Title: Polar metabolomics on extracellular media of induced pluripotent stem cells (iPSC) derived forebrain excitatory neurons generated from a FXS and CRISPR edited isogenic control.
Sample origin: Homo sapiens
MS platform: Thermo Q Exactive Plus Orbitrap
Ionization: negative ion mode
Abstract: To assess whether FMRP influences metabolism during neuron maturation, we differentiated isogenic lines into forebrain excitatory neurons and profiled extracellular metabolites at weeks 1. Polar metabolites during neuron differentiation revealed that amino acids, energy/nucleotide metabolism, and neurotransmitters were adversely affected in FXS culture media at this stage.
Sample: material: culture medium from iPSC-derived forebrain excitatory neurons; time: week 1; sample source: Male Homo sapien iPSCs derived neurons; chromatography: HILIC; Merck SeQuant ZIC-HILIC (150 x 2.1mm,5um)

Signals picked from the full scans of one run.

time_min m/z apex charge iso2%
10.65 141.066 3.0e4 - -
10.67 188.954 6.5e4 - -
10.67 262.908 4.7e4 - -
10.67 126.030 3.0e4 - -
10.70 196.935 5.1e4 - -
10.70 76.990 4.4e4 - -
10.70 132.983 4.3e4 - -
10.74 96.968 1.6e5 - -
10.74 146.965 6.8e4 - -
10.74 156.066 3.6e4 - -
10.74 97.003 3.3e4 - -
10.75 276.973 4.3e4 - -
10.77 128.071 4.0e4 - -
10.79 152.001 6.2e4 - -
10.82 176.057 5.9e4 - -
10.82 84.019 4.0e4 - -
10.82 227.105 3.2e4 - -
10.82 200.173 3.0e4 - -
10.84 199.098 3.5e4 - -
10.84 227.093 3.3e4 - -
10.84 119.043 3.2e4 - -
10.84 211.097 3.2e4 - -
10.84 210.972 3.0e4 - -
10.87 158.934 1.1e5 - -
10.87 194.905 1.1e5 - -
10.87 192.910 5.1e4 - -
10.87 406.903 3.7e4 - -
10.87 258.882 3.0e4 - -
10.87 240.871 4.3e4 - -
10.87 234.872 3.4e4 - -
10.89 252.915 1.6e5 - -
10.89 88.987 1.2e5 - -
10.89 238.870 3.9e4 - -
10.89 224.906 3.4e4 - -
10.89 332.969 4.4e4 - -
10.89 260.873 3.9e4 - -
10.91 111.019 2.5e5 - -
10.91 134.046 1.9e5 - -
10.91 117.019 1.7e5 - -
10.91 135.030 1.2e5 - -
